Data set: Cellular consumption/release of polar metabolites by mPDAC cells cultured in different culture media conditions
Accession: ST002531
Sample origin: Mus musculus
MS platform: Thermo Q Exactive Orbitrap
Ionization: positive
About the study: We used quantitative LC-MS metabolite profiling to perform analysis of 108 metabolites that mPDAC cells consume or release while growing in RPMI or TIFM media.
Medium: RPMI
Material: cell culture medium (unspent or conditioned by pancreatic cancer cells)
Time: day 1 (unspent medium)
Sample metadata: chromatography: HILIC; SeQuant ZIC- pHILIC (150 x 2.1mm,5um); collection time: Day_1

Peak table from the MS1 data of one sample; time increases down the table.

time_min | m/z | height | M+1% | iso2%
2.69 | 104.074 | 6.2e4 | - | -
2.69 | 125.091 | 4.7e4 | - | -
2.69 | 227.140 | 4.0e4 | - | -
2.71 | 234.078 | 3.8e5 | 8 | -
2.71 | 172.097 | 1.1e5 | - | -
2.71 | 184.097 | 6.9e4 | - | -
2.71 | 140.119 | 6.5e4 | - | -
2.71 | 201.087 | 5.5e4 | - | -
2.71 | 208.064 | 5.3e4 | - | -
2.71 | 270.182 | 4.9e4 | - | -
2.71 | 142.117 | 4.7e4 | - | -
2.71 | 152.071 | 4.7e4 | - | -
2.73 | 332.332 | 2.8e5 | - | -
2.73 | 400.888 | 9.4e4 | - | -
2.73 | 132.066 | 5.9e4 | - | -
2.73 | 315.159 | 4.6e4 | - | -
2.73 | 106.076 | 4.3e4 | - | -
2.75 | 148.097 | 1.5e5 | - | -
2.75 | 154.045 | 9.6e4 | - | -
2.75 | 158.097 | 5.5e4 | - | -
2.77 | 133.076 | 8.0e4 | - | -
2.77 | 148.118 | 7.7e4 | - | -
2.77 | 174.088 | 6.9e4 | - | -
2.77 | 128.082 | 5.7e4 | - | -
2.77 | 136.097 | 5.1e4 | - | -
2.77 | 252.145 | 4.8e4 | - | -
2.77 | 268.015 | 4.3e4 | - | -
2.77 | 272.151 | 4.0e4 | - | -
2.79 | 180.125 | 1.1e5 | - | -
2.79 | 184.109 | 6.4e4 | - | -
2.79 | 89.071 | 5.8e4 | - | -
2.79 | 104.067 | 5.4e4 | - | -
2.81 | 151.097 | 5.5e5 | 7 | -
2.81 | 355.064 | 8.3e4 | - | -
2.83 | 168.123 | 5.5e5 | - | -
2.83 | 206.139 | 6.0e4 | - | -
2.83 | 221.101 | 5.7e4 | - | -
2.83 | 199.108 | 4.0e4 | - | -
2.85 | 113.071 | 2.9e5 | - | -
2.85 | 154.087 | 4.8e4 | - | -
2.87 | 308.131 | 5.5e5 | - | -
2.87 | 310.132 | 1.4e5 | 31 | -
2.89 | 311.130 | 3.0e5 | - | -
2.89 | 293.157 | 4.5e4 | - | -
2.89 | 192.139 | 4.3e4 | - | -
2.89 | 208.134 | 4.0e4 | - | -
2.91 | 141.079 | 4.0e5 | - | -
2.91 | 413.108 | 9.2e4 | - | -
2.91 | 149.060 | 4.6e4 | - | -
2.93 | 294.207 | 1.1e5 | - | -
2.93 | 214.253 | 8.5e4 | - | -
2.95 | 143.155 | 9.0e4 | - | -
2.95 | 146.110 | 7.8e4 | - | -
2.95 | 104.074 | 5.3e4 | - | -
2.97 | 208.155 | 1.0e5 | - | -
2.97 | 220.150 | 5.7e4 | - | -
2.97 | 332.150 | 5.7e4 | - | -
2.99 | 413.267 | 4.4e4 | - | -
3.03 | 212.086 | 5.5e4 | - | -
3.03 | 104.067 | 4.6e4 | - | -
3.05 | 196.070 | 1.2e5 | - | -
3.05 | 250.178 | 4.0e4 | - | -
3.07 | 149.102 | 2.1e5 | - | -
3.07 | 175.109 | 1.2e5 | - | -
3.07 | 120.056 | 4.5e4 | - | -
3.09 | 117.066 | 4.4e4 | - | -
3.11 | 472.442 | 7.3e4 | - | -
3.13 | 686.574 | 1.3e5 | 48 | -
3.13 | 420.426 | 6.5e4 | - | -
3.13 | 159.552 | 4.8e4 | - | -
3.13 | 391.325 | 4.5e4 | - | -
3.17 | 362.291 | 5.3e4 | - | -
3.17 | 164.113 | 5.1e4 | - | -
3.21 | 135.115 | 5.0e4 | - | -
3.21 | 129.080 | 4.4e4 | - | -
3.27 | 129.071 | 8.0e4 | - | -
3.27 | 318.301 | 4.0e4 | - | -
3.29 | 520.510 | 1.5e5 | 52 | -
3.31 | 354.337 | 6.7e4 | - | -
3.33 | 700.627 | 2.6e5 | 45 | 12
3.33 | 352.322 | 5.7e4 | - | -
3.33 | 354.286 | 4.9e4 | - | -
3.33 | 340.349 | 4.7e4 | - | -
3.35 | 108.068 | 7.2e4 | - | -
3.35 | 630.619 | 6.8e4 | 56 | -
3.37 | 147.077 | 5.9e4 | - | -
3.39 | 209.154 | 6.5e4 | - | -
3.39 | 214.181 | 6.2e4 | - | -
3.41 | 220.134 | 6.3e4 | - | -
3.41 | 238.200 | 4.8e4 | - | -
3.41 | 385.326 | 4.2e4 | - | -
3.43 | 326.197 | 4.8e4 | - | -
3.43 | 292.015 | 4.8e4 | - | -
3.45 | 230.176 | 8.8e4 | - | -
3.45 | 212.165 | 8.8e4 | - | -
3.47 | 92.062 | 1.9e5 | - | -
3.47 | 208.109 | 5.0e4 | - | -
3.49 | 168.123 | 5.3e5 | - | -
3.49 | 151.097 | 5.2e5 | - | -
3.49 | 306.182 | 3.2e5 | - | -
3.49 | 180.125 | 3.1e5 | - | -
3.49 | 302.197 | 2.4e5 | - | -
3.49 | 284.332 | 2.2e5 | - | -
3.49 | 262.144 | 2.1e5 | - | -
3.51 | 208.155 | 4.8e5 | - | -
3.51 | 413.108 | 3.7e5 | - | -
3.51 | 205.147 | 3.5e5 | - | -
3.51 | 188.128 | 3.2e5 | - | -
3.51 | 304.300 | 2.8e5 | - | -
3.51 | 367.207 | 2.6e5 | - | -
3.51 | 109.124 | 2.4e5 | - | -
3.51 | 91.113 | 2.4e5 | - | -
3.51 | 165.106 | 2.3e5 | - | -
3.51 | 304.371 | 2.2e5 | - | -
3.51 | 216.160 | 2.1e5 | - | -
3.51 | 138.095 | 2.1e5 | - | -
3.51 | 274.202 | 2.0e5 | - | -
3.51 | 206.058 | 1.9e5 | - | -
3.51 | 212.129 | 1.8e5 | - | -
3.51 | 320.207 | 1.7e5 | - | -
3.51 | 302.148 | 1.6e5 | - | -
3.51 | 662.511 | 1.4e5 | - | -
3.51 | 104.107 | 1.3e5 | - | -
3.51 | 213.124 | 1.3e5 | - | -
3.51 | 208.064 | 1.3e5 | - | -
3.51 | 193.092 | 1.3e5 | - | -
3.51 | 237.124 | 1.2e5 | - | -
3.51 | 231.124 | 1.2e5 | - | -
3.51 | 225.124 | 1.2e5 | - | -
3.51 | 128.710 | 1.0e5 | - | -
3.51 | 648.463 | 9.0e4 | - | -
3.51 | 168.077 | 8.7e4 | - | -
3.51 | 180.102 | 7.5e4 | - | -
3.51 | 184.134 | 6.7e4 | - | -
3.53 | 280.166 | 5.2e5 | - | -
3.53 | 120.102 | 3.9e5 | - | -
3.53 | 84.059 | 3.9e5 | - | -
3.53 | 102.093 | 3.8e5 | - | -
3.53 | 85.066 | 3.7e5 | - | -
3.53 | 162.114 | 3.6e5 | - | -
3.53 | 127.069 | 3.3e5 | - | -
3.53 | 180.160 | 3.1e5 | - | -
3.53 | 638.205 | 3.0e5 | - | -
3.53 | 246.134 | 3.0e5 | - | -
3.53 | 220.150 | 2.9e5 | - | -
3.53 | 135.549 | 2.8e5 | - | -
3.53 | 89.071 | 2.7e5 | - | -
3.53 | 152.071 | 2.6e5 | - | -
3.53 | 228.269 | 2.6e5 | - | -
3.53 | 247.167 | 2.4e5 | - | -
3.53 | 204.124 | 2.4e5 | - | -
3.53 | 79.042 | 2.3e5 | - | -
3.53 | 276.181 | 2.3e5 | - | -
3.53 | 194.081 | 2.2e5 | - | -
3.53 | 374.171 | 2.2e5 | - | -
3.53 | 159.113 | 2.1e5 | - | -
3.53 | 424.006 | 2.1e5 | - | -
3.53 | 361.187 | 2.0e5 | - | -
3.53 | 179.066 | 1.9e5 | - | -
3.53 | 753.787 | 1.7e5 | - | -
3.53 | 294.447 | 1.7e5 | - | -
3.53 | 159.549 | 1.6e5 | - | -
3.53 | 250.889 | 1.6e5 | - | -
3.53 | 350.416 | 1.6e5 | - | -
3.53 | 332.186 | 1.6e5 | - | -
3.53 | 119.072 | 1.6e5 | - | -
3.53 | 159.491 | 1.5e5 | - | -
3.53 | 402.358 | 1.5e5 | - | -
3.53 | 256.782 | 1.5e5 | - | -
3.53 | 92.482 | 1.5e5 | - | -
3.53 | 314.181 | 1.5e5 | - | -
3.53 | 865.327 | 1.5e5 | - | -
3.53 | 342.203 | 1.4e5 | - | -
3.53 | 142.520 | 1.4e5 | - | -
3.53 | 144.157 | 1.4e5 | - | -
3.53 | 216.329 | 1.4e5 | - | -
3.53 | 187.060 | 1.4e5 | - | -
3.53 | 246.170 | 1.4e5 | - | -
3.53 | 100.076 | 1.3e5 | - | -
3.53 | 206.139 | 1.3e5 | - | -
3.53 | 198.149 | 1.3e5 | - | -
3.53 | 165.625 | 1.2e5 | - | -
3.53 | 211.111 | 1.2e5 | - | -
3.53 | 133.073 | 1.2e5 | - | -
3.53 | 90.042 | 1.2e5 | - | -
3.53 | 94.785 | 1.2e5 | - | -
3.53 | 586.853 | 1.1e5 | - | -
3.53 | 211.765 | 1.1e5 | - | -
3.53 | 119.328 | 1.1e5 | - | -
3.53 | 184.730 | 1.0e5 | - | -
3.53 | 192.272 | 1.0e5 | - | -
3.53 | 107.608 | 9.6e4 | - | -
3.53 | 115.986 | 9.6e4 | - | -
3.53 | 496.422 | 9.5e4 | - | -
3.53 | 93.018 | 8.6e4 | - | -
3.53 | 152.945 | 8.4e4 | - | -
3.53 | 74.540 | 7.6e4 | - | -
3.55 | 261.122 | 5.4e5 | - | -
3.55 | 159.551 | 3.5e5 | - | -
3.55 | 95.061 | 3.3e5 | - | -
